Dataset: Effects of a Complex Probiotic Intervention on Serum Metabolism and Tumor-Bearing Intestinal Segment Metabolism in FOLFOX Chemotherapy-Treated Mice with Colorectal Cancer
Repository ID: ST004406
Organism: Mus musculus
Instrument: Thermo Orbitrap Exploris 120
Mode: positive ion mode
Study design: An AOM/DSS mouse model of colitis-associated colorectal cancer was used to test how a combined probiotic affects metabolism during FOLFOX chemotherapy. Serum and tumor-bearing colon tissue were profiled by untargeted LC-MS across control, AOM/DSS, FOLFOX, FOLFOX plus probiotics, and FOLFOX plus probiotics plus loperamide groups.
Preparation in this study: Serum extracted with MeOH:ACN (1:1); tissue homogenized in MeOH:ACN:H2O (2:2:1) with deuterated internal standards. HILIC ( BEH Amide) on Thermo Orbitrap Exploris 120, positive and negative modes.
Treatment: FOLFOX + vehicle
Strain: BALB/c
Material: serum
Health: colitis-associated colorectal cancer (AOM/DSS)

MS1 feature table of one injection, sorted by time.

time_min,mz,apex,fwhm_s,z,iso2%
0.82,515.277,8.0e4,6,-,-
0.83,114.091,3.8e5,31,-,-
0.83,487.299,2.1e5,16,2,-
0.83,533.287,1.9e5,14,-,-
0.83,865.528,1.5e5,21,-,-
0.83,416.301,1.4e5,9,-,-
0.84,820.638,3.1e5,16,-,-
0.84,372.274,2.4e5,7,-,-
0.84,180.088,2.0e5,5,-,-
0.84,335.222,1.9e5,13,-,-
0.84,92.037,1.8e5,56,-,-
0.84,417.118,1.7e5,4,-,-
0.84,317.211,1.7e5,6,-,-
0.84,301.216,1.4e5,7,-,-
0.84,227.994,1.2e5,10,-,-
0.85,188.201,2.8e5,7,-,-
0.85,333.206,2.8e5,3,-,-
0.85,149.071,2.1e5,29,-,-
0.85,104.071,2.0e5,59,-,-
0.85,319.227,1.9e5,7,-,-
0.85,289.183,1.2e5,5,-,-
0.85,377.230,1.2e5,3,-,-
0.85,103.050,1.2e5,3,-,-
0.85,189.066,1.1e5,23,-,-
0.85,107.967,9.7e4,5,-,-
0.85,156.138,9.1e4,4,-,-
0.86,144.982,5.1e5,27,-,-
0.86,658.510,2.3e5,44,-,-
0.86,175.082,2.0e5,5,-,-
0.86,197.064,1.6e5,3,-,-
0.86,95.060,1.1e5,17,-,-
0.87,88.076,1.4e6,31,-,-
0.87,493.293,3.7e5,15,-,-
0.87,81.045,2.7e5,37,-,-
0.87,175.050,1.8e5,27,-,-
0.87,128.082,1.5e5,26,-,-
0.87,509.312,1.3e5,13,-,-
0.87,893.561,1.2e5,19,-,-
0.87,513.319,1.1e5,6,-,-
0.87,340.284,1.1e5,6,-,-
0.87,118.068,1.0e5,10,-,-
0.87,184.003,9.9e4,16,-,-
0.87,72.044,9.7e4,16,-,-
0.88,750.565,2.5e5,13,1,-
0.88,678.470,2.1e5,13,-,-
0.88,98.975,1.4e5,23,-,-
0.88,467.301,1.3e5,18,-,-
0.88,252.109,1.1e5,5,-,-
0.88,132.987,1.1e5,3,-,-
0.88,886.556,8.7e4,9,-,-
0.89,902.576,1.1e6,32,1,31
0.89,154.098,9.1e5,7,-,-
0.89,509.288,5.2e5,16,-,-
0.89,226.159,3.7e5,62,-,-
0.89,191.077,3.4e5,5,-,-
0.89,202.217,2.9e5,7,-,-
0.89,851.640,1.9e5,17,1,-
0.89,326.080,1.5e5,11,-,-
0.89,923.505,1.5e5,27,1,-
0.89,70.065,1.4e5,27,-,-
0.89,794.623,1.2e5,4,-,-
0.89,148.072,1.2e5,3,-,-
0.89,670.578,1.1e5,23,-,-
0.89,512.306,1.1e5,13,-,-
0.89,803.630,1.1e5,5,-,-
0.89,738.591,9.3e4,5,-,-
0.89,287.077,8.9e4,6,-,-
0.89,619.288,7.6e4,5,-,-
0.91,213.059,7.1e5,5,-,-
0.91,872.557,6.7e5,21,-,-
0.91,175.086,6.3e5,27,-,-
0.91,491.277,3.8e5,16,-,-
0.91,229.033,3.7e5,4,-,-
0.91,822.538,3.7e5,9,1,-
0.91,920.586,2.8e5,27,-,-
0.91,482.404,2.3e5,40,-,-
0.91,409.199,2.3e5,7,-,-
0.91,393.225,2.1e5,6,-,-
0.91,907.529,1.9e5,21,1,-
0.91,270.112,1.5e5,23,-,-
0.91,307.108,1.5e5,29,-,-
0.91,329.140,1.3e5,7,-,-
0.91,188.082,1.2e5,23,-,-
0.91,157.076,1.2e5,19,-,-
0.91,855.560,1.1e5,20,-,-
0.91,176.983,1.1e5,17,-,-
0.91,601.277,1.0e5,6,-,-
0.91,106.040,9.2e4,21,-,-
0.91,878.575,7.7e4,5,-,-
0.92,218.092,1.3e6,26,-,-
0.92,457.023,9.6e5,6,1,-
0.92,848.558,8.7e5,22,1,28
0.92,826.563,7.1e5,20,1,-
0.92,845.530,6.8e5,21,1,16
0.92,441.049,6.6e5,6,-,-
0.92,122.081,6.5e5,31,-,-
0.92,829.556,6.0e5,20,-,-
0.92,140.118,4.7e5,31,-,-
0.92,137.046,4.7e5,6,-,-
0.92,274.958,3.3e5,5,-,-
0.92,192.050,2.9e5,10,-,-
0.92,170.071,2.7e5,30,-,-
0.92,614.484,2.4e5,48,-,-
0.92,531.270,2.4e5,8,-,-
0.92,130.065,2.4e5,31,-,-
0.92,772.527,2.1e5,9,1,-
0.92,98.071,1.7e5,31,-,-
0.92,473.266,1.4e5,15,-,-
0.92,371.227,1.3e5,22,-,-
0.92,353.231,1.1e5,5,-,-
0.92,314.269,1.1e5,9,-,-
0.92,382.115,1.1e5,23,-,-
0.92,91.618,1.1e5,5,-,-
0.92,796.625,8.7e4,3,-,-
0.93,856.584,6.9e5,20,1,-
0.93,145.076,3.8e5,7,-,-
0.93,341.073,3.7e5,3,-,-
0.93,258.984,3.3e5,7,-,-
0.93,472.997,3.3e5,5,-,-
0.93,203.081,3.0e5,9,-,-
0.93,87.055,2.6e5,33,-,-
0.93,146.980,2.5e5,26,-,-
0.93,300.253,2.4e5,5,-,-
0.93,220.108,2.3e5,13,-,-
0.93,299.089,2.1e5,24,-,-
0.93,173.067,1.7e5,10,-,-
0.93,978.592,1.6e5,4,-,-
0.93,219.076,1.6e5,13,-,-
0.93,537.099,1.5e5,5,-,-
0.93,306.124,1.5e5,25,-,-
0.93,547.244,1.4e5,12,-,-
0.93,510.291,1.4e5,15,-,-
0.93,884.567,1.1e5,21,-,-
0.93,1006.622,1.1e5,5,-,-
0.93,568.340,9.9e4,11,-,-
0.93,644.495,9.4e4,14,-,-
0.93,219.174,9.0e4,21,-,-
0.93,494.979,8.1e4,4,-,-
0.93,707.596,7.1e4,10,-,-
0.94,130.159,9.8e5,5,-,-
0.94,873.560,3.8e5,21,1,-
0.94,120.066,2.3e5,27,-,-
0.94,725.562,1.7e5,14,-,-
0.94,794.628,1.4e5,8,-,-
0.94,222.058,1.3e5,5,-,-
0.94,467.277,1.3e5,16,-,-
0.94,485.287,1.3e5,14,-,-
0.94,430.377,1.2e5,15,-,-
0.94,479.005,1.0e5,4,-,-
0.94,636.315,8.6e4,13,-,-
0.95,97.040,2.8e5,29,-,-
0.95,596.416,2.1e5,13,-,-
0.95,88.022,1.6e5,31,-,-
0.95,174.066,1.6e5,27,-,-
0.95,243.010,1.3e5,5,-,-
0.95,85.028,1.1e5,19,-,-
0.95,918.570,1.0e5,13,-,-
0.95,585.477,8.6e4,13,-,-
0.95,148.060,8.3e4,9,-,-
0.95,116.107,7.7e4,5,-,-
0.95,839.635,7.6e4,5,-,-
0.96,150.112,1.2e6,4,-,-
0.96,344.228,7.3e5,37,-,-
0.96,90.055,2.7e5,31,-,-
0.96,650.439,2.4e5,15,1,-
0.96,389.258,2.1e5,37,-,-
0.96,312.253,1.2e5,8,-,-
0.96,106.032,9.4e4,15,-,-
0.96,489.315,9.2e4,5,-,-
0.96,268.083,8.3e4,3,-,-
0.96,322.114,7.0e4,5,-,-
0.97,321.060,8.0e5,5,-,-
0.97,83.060,6.7e5,41,-,-
0.97,305.085,5.7e5,5,-,-
0.97,283.094,4.2e5,8,-,-
0.97,194.139,1.3e5,3,-,-
0.97,546.039,7.9e4,8,-,-
0.97,162.055,7.1e4,7,-,-
0.98,151.061,1.5e6,6,1,-
0.98,283.104,8.6e5,6,1,-
0.98,453.344,7.7e5,11,1,-
0.98,186.076,7.3e5,5,-,-
0.98,140.002,7.3e5,23,-,-
0.98,168.066,2.5e5,7,-,-
0.98,113.046,1.8e5,27,-,-
0.98,310.222,1.5e5,3,-,-
0.98,498.402,1.4e5,11,-,-
0.98,226.069,1.3e5,4,-,-
0.98,144.066,1.3e5,9,-,-
0.98,156.138,9.7e4,11,-,-
0.98,431.265,9.3e4,5,-,-
0.98,98.060,8.8e4,3,-,-
0.98,538.483,8.1e4,9,-,-
0.99,138.055,9.0e5,5,-,-
0.99,543.038,5.1e5,11,1,62
0.99,181.028,3.8e5,23,-,-
0.99,158.012,2.5e5,25,-,-
0.99,218.211,1.3e5,5,-,-
0.99,175.985,1.1e5,16,-,-
0.99,867.543,9.8e4,9,-,-
0.99,282.222,8.2e4,9,-,-
0.99,96.044,7.6e4,8,-,-
1.00,286.238,1.5e5,10,-,-
1.00,157.975,1.2e5,25,-,-
1.00,118.068,8.5e4,6,-,-
1.00,88.112,7.8e4,12,-,-
1.00,120.081,6.9e4,5,-,-
1.02,165.051,2.7e5,25,-,-
1.02,282.191,1.1e5,3,-,-
1.02,127.039,7.6e4,5,-,-
1.02,183.062,7.6e4,7,-,-
1.03,200.997,2.8e5,17,-,-
1.03,158.972,2.0e5,18,-,-
1.04,184.064,1.4e6,5,-,-
1.04,235.108,5.7e5,7,1,-
1.04,199.999,4.0e5,18,-,-
1.04,218.081,4.0e5,6,-,-
1.04,222.020,2.4e5,5,-,-
1.04,375.130,2.2e5,8,-,-
1.04,206.046,1.8e5,5,-,-
1.04,139.988,6.6e4,7,-,-
1.05,104.107,1.6e5,52,-,-
1.05,176.070,1.5e5,5,-,-
1.05,186.060,8.2e4,3,-,-
1.05,146.081,7.9e4,9,-,-
1.05,123.941,6.7e4,5,-,-
1.06,139.050,2.8e6,5,1,-
1.06,127.098,4.6e5,18,-,-
1.06,100.076,4.1e5,8,-,-
1.06,139.915,1.5e5,9,-,-
1.06,137.107,1.2e5,22,-,-
1.06,482.325,1.1e5,13,-,-
1.06,107.967,1.1e5,9,-,-
1.07,512.467,6.5e5,13,-,-
1.07,199.001,5.8e5,28,-,-
1.07,628.500,1.9e5,45,-,-
1.07,252.003,1.4e5,5,-,-
1.07,277.068,1.4e5,5,-,-
1.07,293.029,1.1e5,5,-,-
1.07,126.066,8.0e4,7,-,-
1.07,109.059,7.5e4,4,-,-
1.07,293.042,7.0e4,4,-,-
1.07,256.264,6.6e4,6,-,-
1.08,174.185,6.8e5,5,1,-
1.08,831.694,1.0e5,9,-,-
1.08,124.024,6.3e4,4,-,-
1.09,136.062,4.4e5,7,-,-
1.09,249.028,3.5e5,6,-,-
1.09,510.452,3.3e5,11,1,-
1.09,160.060,1.1e5,19,-,-
1.09,142.035,1.0e5,20,-,-
1.09,175.955,8.5e4,3,-,-
1.09,806.470,7.0e4,8,-,-
1.09,116.107,6.3e4,4,-,-
1.11,513.471,2.4e5,13,-,-
1.11,375.037,1.5e5,3,-,-
1.11,815.548,1.3e5,7,-,-
1.11,480.308,8.6e4,9,-,-
1.11,257.067,8.5e4,6,-,-
1.11,195.149,8.3e4,5,-,-
1.11,352.321,7.5e4,10,-,-
1.11,441.369,6.7e4,3,-,-
1.12,111.055,2.5e6,19,-,-
1.12,845.593,5.5e5,7,1,-
1.12,554.324,4.9e5,7,1,-
1.12,827.607,3.7e5,7,1,-
1.12,786.638,3.1e5,7,-,-
1.12,843.577,2.6e5,7,1,-
1.12,110.071,2.5e5,35,-,-
1.12,416.301,1.6e5,3,-,-
1.12,288.253,1.4e5,29,-,-
1.12,339.133,1.4e5,15,-,-
1.12,871.611,1.3e5,4,-,-
1.12,733.619,1.1e5,26,-,-
1.12,284.222,1.1e5,6,-,-
1.12,609.389,9.0e4,8,-,-
1.13,324.059,2.3e6,3,1,-
1.13,308.085,1.4e6,3,-,-
1.13,831.635,1.0e6,7,1,-
1.13,829.619,8.6e5,7,1,-
1.13,847.608,5.9e5,5,1,29
1.13,510.356,3.5e5,7,-,-
1.13,758.534,2.9e5,8,-,-
1.13,484.436,2.5e5,11,-,-
1.13,799.579,2.1e5,4,1,-
1.13,359.192,2.1e5,3,-,-
1.13,855.635,2.0e5,9,1,-
1.13,337.142,2.0e5,6,-,-
1.13,806.531,1.6e5,8,1,-
1.13,442.173,1.4e5,3,-,-
1.13,204.086,1.4e5,6,-,-
1.13,530.324,1.3e5,7,-,-
1.13,822.656,1.2e5,6,-,-
1.14,267.059,3.5e5,3,-,-
1.14,162.066,2.6e5,23,-,-
1.14,841.716,2.5e5,15,-,-
1.14,178.071,1.8e5,29,-,-
1.14,165.066,1.7e5,7,-,-
1.14,86.399,1.6e5,11,-,-
1.14,89.625,1.5e5,10,-,-
1.14,92.629,1.3e5,6,-,-
1.14,231.088,1.2e5,16,-,-
1.14,454.293,1.0e5,4,-,-
1.14,90.521,9.2e4,17,-,-
1.15,363.216,2.3e6,5,1,-
1.15,257.113,1.9e6,5,1,-
1.15,112.050,1.5e6,4,-,-
1.15,112.896,4.2e5,7,-,-
1.15,150.076,2.5e5,18,-,-
1.15,80.948,1.8e5,8,-,-
1.15,202.918,1.3e5,3,-,-
1.15,114.893,1.3e5,4,-,-
1.15,823.667,1.1e5,8,-,-
1.15,210.133,1.1e5,3,-,-
1.15,753.592,8.4e4,5,-,-
1.16,79.008,8.4e5,3,-,-
1.16,79.452,8.1e5,3,-,-
1.16,79.230,7.8e5,2,-,-
1.16,739.101,4.6e5,12,-,-
1.16,596.343,3.3e5,15,1,-
1.16,96.922,2.8e5,9,-,-
1.16,290.002,2.5e5,17,-,-
1.16,169.061,2.0e5,39,-,-
1.16,181.999,1.9e5,14,-,-
1.16,156.984,1.6e5,6,-,-
1.16,724.013,1.2e5,6,-,-
1.16,282.279,1.1e5,9,-,-
1.16,828.704,8.1e4,4,-,-
1.17,113.035,2.9e6,4,-,-
1.17,733.996,1.5e6,15,-,-
1.17,731.999,1.1e6,15,-,-
1.17,245.077,9.2e5,3,-,-
1.17,89.962,8.0e5,17,-,-
1.17,737.990,6.8e5,15,-,-
1.17,730.002,6.5e5,15,-,-
1.17,358.979,5.1e5,13,-,-
1.17,360.976,4.2e5,15,-,-
1.17,90.073,3.7e5,17,-,-
1.17,356.982,2.9e5,12,-,-
1.17,218.139,2.8e5,4,-,-
1.17,366.081,2.6e5,8,-,-
1.17,199.970,2.1e5,11,-,-
1.17,686.201,2.0e5,56,-,-
1.17,197.973,1.9e5,15,-,-
1.17,368.078,1.8e5,12,-,-
1.17,91.966,1.7e5,12,-,-
1.17,291.999,1.5e5,19,-,-
1.17,288.005,1.4e5,19,-,-
1.17,205.075,1.4e5,9,-,-
1.17,305.976,1.4e5,6,-,-
1.18,743.095,5.5e5,11,-,-
1.18,718.021,5.1e5,21,-,-
1.18,722.016,2.7e5,20,-,-
1.18,562.524,2.1e5,11,-,-
1.18,362.974,2.0e5,11,-,-
1.18,882.549,1.9e5,19,-,-
1.18,711.569,1.7e5,25,-,-
1.18,561.526,1.7e5,11,-,-
1.18,725.529,1.5e5,7,-,-
1.18,313.078,1.1e5,3,-,-
1.19,421.549,1.7e5,18,-,-
1.19,747.091,1.2e5,7,-,-
1.21,735.993,1.1e6,14,-,-
1.21,658.066,1.0e6,20,-,-
1.21,232.043,7.5e5,16,-,-
1.21,114.060,5.1e5,8,-,-
1.21,345.002,3.6e5,19,-,-
1.21,879.066,2.5e5,13,-,-
1.21,745.092,2.3e5,13,-,-
1.21,563.523,1.8e5,9,-,-
1.21,601.070,1.7e5,11,-,-
1.21,654.073,1.6e5,27,-,-
1.21,842.717,1.3e5,10,-,-
1.22,499.057,2.2e6,20,-,-
1.22,554.057,2.1e6,15,-,-
1.22,289.041,1.2e6,20,-,-
1.22,395.047,1.1e6,20,-,-
1.22,605.062,1.0e6,17,1,101
1.22,389.056,8.7e5,21,-,-
1.22,662.060,7.9e5,20,-,-
1.22,78.786,7.9e5,5,-,-
1.22,399.162,6.5e5,5,-,-
1.22,656.069,6.3e5,20,-,-
1.22,741.099,5.7e5,13,-,-
1.22,97.028,4.4e5,5,-,-
1.22,1111.590,3.5e5,19,-,-
1.22,397.044,3.4e5,20,-,-
1.22,604.064,3.2e5,19,-,-
1.22,737.103,3.0e5,13,-,-
1.22,714.029,2.4e5,15,-,-
1.22,712.568,2.2e5,15,-,-
1.22,196.067,2.0e5,18,-,-
1.22,558.051,2.0e5,18,-,-
1.22,286.044,1.9e5,14,-,-
1.22,723.532,1.9e5,9,-,-
1.22,728.004,1.8e5,16,-,-
1.22,1116.079,1.4e5,5,-,-
1.22,722.533,1.4e5,4,-,-
1.22,143.064,1.2e5,5,-,-
1.23,721.055,2.4e6,19,1,-
